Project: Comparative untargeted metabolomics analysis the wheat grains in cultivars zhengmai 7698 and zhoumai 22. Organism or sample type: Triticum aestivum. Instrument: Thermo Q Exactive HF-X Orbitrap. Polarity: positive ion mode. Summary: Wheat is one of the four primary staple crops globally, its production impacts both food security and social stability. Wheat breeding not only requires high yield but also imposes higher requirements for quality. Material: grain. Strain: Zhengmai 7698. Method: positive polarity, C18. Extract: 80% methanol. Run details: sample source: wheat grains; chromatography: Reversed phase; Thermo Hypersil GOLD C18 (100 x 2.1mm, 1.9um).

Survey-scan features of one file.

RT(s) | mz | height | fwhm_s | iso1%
397 | 384.3081 | 1.3e7 | 4 | 22
397 | 450.3787 | 3.8e6 | 4 | -
397 | 359.2179 | 3.8e6 | 7 | -
398 | 256.2634 | 2.5e7 | 4 | 16
398 | 249.1097 | 1.6e7 | 5 | 13
398 | 275.2005 | 8.3e6 | 6 | 22
398 | 237.1123 | 8.0e6 | 5 | 14
398 | 228.2687 | 5.2e6 | 4 | -
398 | 423.1777 | 4.9e6 | 8 | 33
398 | 181.0496 | 4.3e6 | 5 | -
399 | 293.2108 | 1.5e7 | 5 | 19
399 | 355.1855 | 1.0e7 | 5 | 23
399 | 277.1790 | 7.8e6 | 6 | 15
399 | 299.1615 | 6.8e6 | 4 | 22
399 | 334.2950 | 4.7e6 | 5 | -
399 | 381.1948 | 3.9e6 | 5 | -
399 | 339.1544 | 3.6e6 | 4 | -
399 | 317.1723 | 1.6e7 | 5 | 18
399 | 263.1254 | 8.0e6 | 4 | -
399 | 233.1512 | 5.0e6 | 5 | -
399 | 174.1278 | 4.4e6 | 4 | -
400 | 350.2298 | 1.4e7 | 5 | 21
400 | 277.2161 | 9.0e6 | 5 | 20
400 | 332.2194 | 8.0e6 | 12 | 29
400 | 357.2014 | 5.7e6 | 5 | 24
400 | 272.2584 | 4.9e6 | 5 | -
400 | 295.2266 | 4.4e6 | 5 | -
400 | 308.2195 | 3.7e6 | 4 | -
400 | 271.1878 | 3.6e6 | 4 | -
400 | 290.2689 | 2.3e7 | 4 | 17
400 | 237.1461 | 1.0e7 | 5 | -
400 | 249.1825 | 8.9e6 | 4 | -
400 | 460.3783 | 6.8e6 | 4 | 37
401 | 277.0717 | 2.3e7 | 24 | -
401 | 353.1698 | 7.1e6 | 4 | -
402 | 393.2243 | 1.4e7 | 5 | 19
403 | 644.4514 | 1.4e7 | 4 | 39
403 | 397.2001 | 5.1e6 | 5 | -
403 | 438.1675 | 4.8e6 | 6 | -
403 | 267.1568 | 4.1e6 | 5 | -
403 | 236.0882 | 4.1e6 | 5 | 43
403 | 295.1176 | 3.8e6 | 5 | -
403 | 135.0804 | 2.1e7 | 6 | 11
403 | 505.1808 | 1.8e7 | 5 | 32
403 | 867.3712 | 1.3e7 | 5 | 55
403 | 252.1012 | 1.0e7 | 5 | 28
403 | 846.4413 | 9.7e6 | 3 | 51
403 | 483.1858 | 8.3e6 | 5 | 39
403 | 259.1091 | 4.7e6 | 4 | -
403 | 115.0544 | 4.5e6 | 6 | -
403 | 221.5829 | 4.1e6 | 6 | -
403 | 514.3158 | 4.1e6 | 8 | -
403 | 117.0701 | 3.9e6 | 5 | -
404 | 243.0960 | 2.2e7 | 5 | 24
404 | 281.1383 | 1.9e7 | 6 | 20
404 | 434.1848 | 1.4e7 | 4 | 60
404 | 460.2687 | 1.3e7 | 7 | 27
404 | 521.1461 | 1.1e7 | 4 | 29
404 | 227.0829 | 8.6e6 | 4 | 38
404 | 107.0858 | 5.3e6 | 5 | -
404 | 133.0647 | 3.6e6 | 6 | -
404 | 515.1364 | 3.6e6 | 4 | -
404 | 531.2735 | 3.4e6 | 2 | -
404 | 355.2454 | 6.3e6 | 5 | 22
404 | 271.2744 | 3.6e6 | 4 | -
405 | 426.3727 | 2.0e7 | 5 | 32
405 | 249.1097 | 1.6e7 | 5 | 14
405 | 246.1464 | 3.5e6 | 4 | -
406 | 409.2561 | 1.3e7 | 12 | 21
406 | 253.1410 | 7.3e6 | 4 | -
406 | 437.2486 | 4.2e6 | 8 | -
406 | 265.1782 | 1.5e7 | 15 | 16
406 | 301.2848 | 1.0e7 | 4 | 18
406 | 240.2322 | 8.2e6 | 5 | 17
406 | 414.3732 | 6.5e6 | 5 | 27
406 | 249.1462 | 3.8e6 | 6 | -
406 | 428.3532 | 3.7e6 | 5 | 38
407 | 414.2361 | 1.8e7 | 4 | 22
407 | 259.1305 | 6.8e6 | 4 | -
407 | 170.0964 | 6.8e6 | 4 | -
407 | 428.3891 | 6.8e6 | 4 | -
407 | 285.1435 | 6.1e6 | 5 | -
407 | 442.3676 | 6.8e6 | 5 | 28
407 | 392.2542 | 4.3e6 | 4 | 33
408 | 381.3108 | 1.4e7 | 4 | 20
408 | 319.1878 | 8.4e6 | 4 | 18
408 | 523.2874 | 4.0e6 | 5 | 30
409 | 424.3569 | 6.5e6 | 5 | 31
409 | 221.1511 | 6.4e6 | 6 | -
409 | 289.1408 | 5.7e6 | 4 | -
409 | 363.3001 | 4.4e6 | 4 | -
409 | 273.1460 | 4.0e6 | 4 | -
409 | 304.2845 | 1.4e7 | 4 | 16
409 | 315.1565 | 1.1e7 | 5 | 17
409 | 403.2931 | 1.0e7 | 5 | 24
409 | 293.1740 | 3.9e6 | 5 | -
410 | 244.2635 | 2.6e7 | 4 | 16
410 | 275.1616 | 4.7e6 | 5 | -
410 | 273.1097 | 1.7e7 | 4 | 15
411 | 149.0597 | 8.2e6 | 4 | -
